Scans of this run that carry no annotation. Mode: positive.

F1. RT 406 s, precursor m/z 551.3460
low (<5%):
104.1066 142.0591 181.0210 185.0731 186.0834 199.0890 220.0361 240.0959 241.0410 254.9504 256.0204 258.0042 282.0060 284.0022 300.0049 341.3002 390.9772 465.2395 466.2441 489.2779 507.3525 524.2521 524.3632 525.3648 540.2606
mid (5-20%):
184.0703 506.3500
top (>50%):
551.3467

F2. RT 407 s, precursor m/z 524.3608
low (<5%):
258.1035
mid (5-20%):
124.9975 185.0721 341.2961 506.3473
high (20-50%):
104.1053 524.3586
top (>50%):
184.0706

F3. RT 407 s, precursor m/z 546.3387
mid (5-20%):
146.9776 341.2951 488.2683 489.2708 546.3384
high (20-50%):
104.1046
top (>50%):
487.2661

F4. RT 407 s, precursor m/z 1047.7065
low (<5%):
506.3460 526.3634
mid (5-20%):
104.1048 184.0688 1047.7064
high (20-50%):
525.3602
top (>50%):
524.3577

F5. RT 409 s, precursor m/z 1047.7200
low (<5%):
506.3537 526.3688
mid (5-20%):
104.1061 1047.7173
high (20-50%):
184.0711 525.3663
top (>50%):
524.3632

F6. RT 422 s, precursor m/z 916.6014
low (<5%):
295.3185 449.3159
mid (5-20%):
142.0259 155.0096 312.3257 325.3077 393.2970 423.2845 448.3148 468.3332
high (20-50%):
294.3135 467.3307
top (>50%):
466.3275

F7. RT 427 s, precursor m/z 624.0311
mid (5-20%):
477.9865 540.0041
top (>50%):
622.0287

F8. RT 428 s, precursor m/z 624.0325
low (<5%):
558.0161
mid (5-20%):
477.9884 540.0049
top (>50%):
622.0287

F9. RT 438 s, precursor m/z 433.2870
mid (5-20%):
113.0027 123.0448 132.9955 141.0026 165.0900 169.0261 181.1601 183.0592 184.8899 189.1468 189.9103 190.9636 191.0151 195.0673 217.0509 229.1841 234.1367 236.8332 245.0526 273.9991 293.1374 321.2368 330.0644 391.1892 392.2455 401.4121 424.3680
top (>50%):
433.2898

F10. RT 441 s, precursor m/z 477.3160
mid (5-20%):
113.0013 129.1039 133.0660 147.0805 167.0393 169.0250 169.0517 170.0300 215.0781 243.0898 260.9508 261.1435 303.8504 308.3267 326.3477 327.0737 330.7941 336.1044 366.3055 377.2969 395.1126 402.0176 415.0182 421.1976 421.2885 471.8661 475.3484
top (>50%):
477.3155

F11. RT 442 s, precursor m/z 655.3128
mid (5-20%):
110.0769 175.0164 185.0822 186.0762 226.1668 231.0766 235.1049 239.0494 257.0560 314.1199 331.1272 370.2392 512.7465 525.1886 653.4255
high (20-50%):
184.0705 227.0463 370.1845 487.1249 544.1923 600.2571
top (>50%):
181.0263 283.1088 313.1178 369.1823 543.1901 599.2504 655.3139

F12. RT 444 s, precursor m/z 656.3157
mid (5-20%):
120.0817 130.0656 178.9355 244.1633 284.1062 393.1001 447.3647 454.6507
high (20-50%):
175.0156 182.0306 184.0742 217.0152 229.0937 283.1075 314.1242 321.2393 388.1382 487.1267 544.1941 653.4381 656.3140
top (>50%):
181.0269 227.0461 313.1213 369.1831 543.1913 599.2573 600.2509

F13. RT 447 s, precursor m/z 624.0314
low (<5%):
477.9880
mid (5-20%):
540.0046
top (>50%):
622.0287

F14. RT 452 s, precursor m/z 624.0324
low (<5%):
558.0137
mid (5-20%):
477.9878 540.0043
top (>50%):
622.0284

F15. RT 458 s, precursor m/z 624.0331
low (<5%):
558.0148
mid (5-20%):
477.9883 540.0044
top (>50%):
622.0286

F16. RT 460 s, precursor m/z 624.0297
low (<5%):
477.9887 558.0139
mid (5-20%):
540.0052
top (>50%):
622.0291

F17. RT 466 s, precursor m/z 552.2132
mid (5-20%):
107.0181 121.1032 200.9433 209.9473 214.9439 230.9337 240.9507 245.9539 280.9647 338.1864 341.2972
high (20-50%):
104.1075 185.9368 202.9398 210.9313 211.9146 212.9240 227.9499 239.9466 242.9556 247.9383 255.9447 257.9545 258.9532 260.9680
top (>50%):
184.0738 229.9266 285.9530

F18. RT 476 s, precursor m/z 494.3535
mid (5-20%):
155.0077 323.3448 341.3553 420.3163 476.3420 494.3519
high (20-50%):
340.3512
top (>50%):
322.3417

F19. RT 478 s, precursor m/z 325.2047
high (20-50%):
102.0509 108.0894 119.0803 123.0790 125.0895 127.0333 130.9933 131.0775 149.1232 161.9997 163.1453 166.0525 168.9905 169.0939 184.0320 185.0365 187.0237 206.1194 211.0845 212.8541 225.1845 233.8995 246.1208 268.1113 280.1160 282.2726
top (>50%):
157.0939 186.2165

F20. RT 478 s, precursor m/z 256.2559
mid (5-20%):
52.0784 91.0513 93.0652 105.0660 116.1033 117.9578 119.0852 119.9545 125.0917 129.0570 135.1134 138.1220 149.1207 150.9541 156.8897 157.0939 159.1209 160.9111 167.0824 173.1207 177.1195 187.9927 202.8732 208.1676 212.2339 229.0247
high (20-50%):
102.0895
top (>50%):
256.2583

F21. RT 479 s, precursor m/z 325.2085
high (20-50%):
93.0677 109.0974 119.0845 121.0294 129.0592 137.0232 138.9495 156.8890 161.0593 162.1357 165.0546 165.1617 175.1457 185.8615 186.1109 189.0156 193.8753 212.0193 222.0897 223.1040 230.8509 242.1390 253.1301 293.1387 304.1268 313.6991 325.2058
top (>50%):
186.2183

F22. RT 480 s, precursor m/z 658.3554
mid (5-20%):
139.9909 142.0065 181.9994 183.0041 190.0124 192.0202 208.0139 214.0198 222.0309 223.0224 227.0283 240.0525 260.0460 273.0557 275.0586
high (20-50%):
151.9898 200.0236 212.0312 213.0317 225.0382 226.0344 227.0474 235.0426 248.0462 354.1244 358.1473
top (>50%):
356.1467 357.1458

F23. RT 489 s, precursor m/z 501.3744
mid (5-20%):
93.0639 123.1198 134.9807 137.1369 154.0510 168.9614 172.9560 180.0115 203.0230 207.2078 215.1016 228.9375 256.1504 261.9442 304.9326 307.1652 326.1471 331.1307 346.8521 369.4006 417.3055 418.8256 438.7044 459.2614 460.2119 499.2837 499.3281
top (>50%):
501.3732

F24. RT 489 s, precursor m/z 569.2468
mid (5-20%):
122.1095 158.9221 163.1496 183.0835 205.1544 219.0964 244.9375 282.7344 288.8435 292.1637 305.1687 329.1298 333.0868 357.0848 368.7781 404.7763 410.3948 421.1271 435.1810 438.1926 477.2271 481.6565 493.0495
high (20-50%):
309.1848 366.2502 421.3159
top (>50%):
365.2421 569.2451

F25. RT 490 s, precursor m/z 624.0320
low (<5%):
477.9891 558.0150
mid (5-20%):
393.9708 540.0045
top (>50%):
622.0286

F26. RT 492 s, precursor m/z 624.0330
low (<5%):
558.0132
mid (5-20%):
477.9892 540.0053
top (>50%):
622.0287

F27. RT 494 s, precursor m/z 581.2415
mid (5-20%):
88.8742 98.9826 105.0704 141.0659 178.1016 179.1058 191.1421 220.1804 222.1577 239.0452 305.1164 309.0863 313.1399 327.2283 363.1735 413.0583 428.2627 461.2782 527.1844 557.2283 579.3431 579.4139
high (20-50%):
337.0245 393.0836 526.1796 581.2394
top (>50%):
469.1144 525.1814

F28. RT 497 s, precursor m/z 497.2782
mid (5-20%):
93.0581 114.9621 149.1325 151.8729 163.1496 166.0927 170.8736 172.0057 185.0468 204.0297 237.2188 249.2525 273.9268 287.2882 287.9759 324.3832 330.0103 339.1727 353.8206 380.7335 385.1719 441.3688 466.2440 495.2729
high (20-50%):
184.0736 258.1074 441.2209
top (>50%):
497.2761

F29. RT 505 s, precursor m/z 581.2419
mid (5-20%):
123.0403 139.0359 141.0802 169.0724 179.1093 181.0237 193.9390 223.9869 225.0800 262.9617 283.1188 295.1270 343.1599 352.1698 395.0970 407.3239 413.6871 414.0632 470.1183 526.1754 527.1924 579.3508
high (20-50%):
239.0484 337.0202 393.0904 469.1197 581.2391
top (>50%):
525.1774

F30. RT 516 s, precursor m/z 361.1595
high (20-50%):
98.9725 142.9793 142.9951 148.9876 152.9924 153.9883 163.0025 164.9937 169.0097 174.9863 176.9909 182.9908 186.9830 191.0331 198.9981 199.0219 200.9975 203.0054 207.0656 223.0237 225.0406
top (>50%):
130.9969 140.9842 151.0029 154.9964 166.9969 185.0062 211.0216

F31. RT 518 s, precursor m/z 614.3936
mid (5-20%):
155.9875 196.0155 210.0342 224.0480 237.0534 238.0613 250.0647 255.0679 256.0727 263.0688 269.0808 275.0685 281.0838 289.0855 291.1004 292.1088 296.1005 333.1484 336.1659 352.1708 353.1678
high (20-50%):
277.0872 278.0951 295.0962 332.1425 337.1642
top (>50%):
334.1569 335.1627

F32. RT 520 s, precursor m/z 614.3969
mid (5-20%):
105.8942 127.9918 141.9668 165.9677 188.0057 196.0189 197.0405 231.0535 238.0647 256.0797 265.1256 275.0686 278.0918 281.0815 296.1059 309.1154 309.1399 337.1675 345.6830 545.0255
high (20-50%):
263.0706 277.0833 291.1028 295.1019 332.1397 335.1636 352.1654
top (>50%):
334.1576

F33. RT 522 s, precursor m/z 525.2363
low (<5%):
120.0860 139.0733 153.9719 163.1089 163.1495 186.0810 186.1922 186.9986 195.0661 202.0497 213.0858 223.9778 235.0377 252.9945 297.2033 319.1949 326.9730 342.3008 352.3748 392.1766 418.9879 420.7964 428.0693 433.2545
mid (5-20%):
184.0707 341.3051 391.1600
top (>50%):
525.2374

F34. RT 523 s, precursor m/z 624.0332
low (<5%):
558.0147
mid (5-20%):
477.9878 540.0049
top (>50%):
622.0291

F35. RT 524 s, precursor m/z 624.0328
low (<5%):
558.0141
mid (5-20%):
477.9878 540.0047
top (>50%):
622.0287

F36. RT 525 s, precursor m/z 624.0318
low (<5%):
393.9704 475.9922 558.0148
mid (5-20%):
477.9865 540.0057
top (>50%):
622.0290

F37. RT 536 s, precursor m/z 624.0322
low (<5%):
393.9693 475.9928 558.0153
mid (5-20%):
477.9881 540.0041
top (>50%):
622.0287

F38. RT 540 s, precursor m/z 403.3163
mid (5-20%):
91.0555 98.9844 107.0859 109.0988 116.9719 119.9561 122.9652 126.9693 131.9736 155.0101 163.0250 177.0076 183.0133 191.0018 207.9463 212.9145 227.9847 229.9277 246.2579 261.1764 264.9280 266.1265 283.2585 318.9923 333.9648 343.1374
high (20-50%):
117.9591
top (>50%):
403.3173

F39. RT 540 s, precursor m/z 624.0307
mid (5-20%):
477.9875 540.0052
top (>50%):
622.0290

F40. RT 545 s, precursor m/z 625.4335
mid (5-20%):
477.9871 540.0055 558.0162
high (20-50%):
623.0312
top (>50%):
622.0274

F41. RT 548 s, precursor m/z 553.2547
low (<5%):
119.0926 123.0868 123.1196 162.9083 171.9586 172.1072 179.0099 189.0072 196.1680 199.1021 253.0322 265.9255 295.0140 331.2123 345.2136 350.3030 382.2705 391.6508 421.1754 455.4306 551.0886
mid (5-20%):
120.0903 175.1139 181.0488 301.1432 420.1834
high (20-50%):
419.1815
top (>50%):
553.2561

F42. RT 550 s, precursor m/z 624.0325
low (<5%):
558.0146
mid (5-20%):
477.9884 540.0045
top (>50%):
622.0286

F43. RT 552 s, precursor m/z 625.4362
low (<5%):
331.9534 393.9703
mid (5-20%):
477.9883 540.0043 541.0076 558.0145
high (20-50%):
623.0302
top (>50%):
622.0280

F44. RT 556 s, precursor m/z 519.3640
mid (5-20%):
104.1099 125.9924 140.0172 148.9740 164.1538 167.1033 177.0843 207.1331 226.0530 244.1569 248.1801 255.1234 275.9732 304.7968 328.9526 337.1691 340.0221 350.3825 377.2503 390.3066 403.3229 416.9476 459.2820 461.3530 464.2990 501.3904
high (20-50%):
184.0688
top (>50%):
519.3664

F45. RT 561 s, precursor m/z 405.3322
mid (5-20%):
107.0822 119.0860 123.0820 137.0087 138.9513 139.0755 146.0359 147.1189 169.0877 178.1200 223.0415 237.0623 257.1498 267.9389 271.0781 273.1570 288.9173 330.1505 338.0126 347.1551 347.1810 357.2325 358.9948 359.2434 403.3169
high (20-50%):
321.2099 339.2174
top (>50%):
405.3314

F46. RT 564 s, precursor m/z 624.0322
low (<5%):
393.9692
mid (5-20%):
477.9885 540.0049 558.0140
top (>50%):
622.0292

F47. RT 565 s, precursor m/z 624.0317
low (<5%):
477.9870
mid (5-20%):
540.0043
top (>50%):
622.0284

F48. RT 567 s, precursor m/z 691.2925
mid (5-20%):
110.9703 184.0682 202.0441 239.1908 243.0892 278.0864 286.2345 289.9578 329.9828 332.3956 335.1227 351.2353 355.8661 365.8342 368.9088 371.1762 394.0592 414.8729 440.9471 443.1328 456.1566 458.6861 467.0680 578.6180 622.6739 633.2134 689.4504
top (>50%):
691.2905

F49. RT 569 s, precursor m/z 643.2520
low (<5%):
142.9738 148.9749 190.9850 191.9752 210.0288 217.0256 223.0373 226.2847 228.0433 323.2083 325.2090 330.0986 334.2538 346.8051 354.1746 376.1439 382.9438 392.1431 393.8848 403.1699 427.2216 469.7891 529.0054 533.0637 592.8434 605.3223
mid (5-20%):
375.1555
top (>50%):
643.2513

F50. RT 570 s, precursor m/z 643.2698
low (<5%):
131.0311 151.1460 158.9869 168.9842 181.0417 210.2362 224.0628 242.9548 295.1821 309.1158 310.1523 316.9795 318.0562 338.2030 339.1687 365.1257 375.1562 389.1993 393.0085 414.9722 441.9515 470.8883 498.4856 505.2318 572.4020 622.2950 623.2903
top (>50%):
643.2679

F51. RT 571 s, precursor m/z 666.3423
mid (5-20%):
146.0770 155.0665 174.0446 177.0839 183.2011 184.0483 191.9777 199.0004 310.1476 347.1664 368.9872 380.8838 387.2821 393.1346 433.1347 434.1410 519.9836 533.5189 566.2364 592.2789 621.0947 623.2968 623.3124 624.5572 645.5093
high (20-50%):
622.2899
top (>50%):
621.2877 622.0070

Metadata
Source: Homo sapiens
MS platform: maXis
Material: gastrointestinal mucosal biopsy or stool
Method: organic extract, maXis
Data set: Human dataset
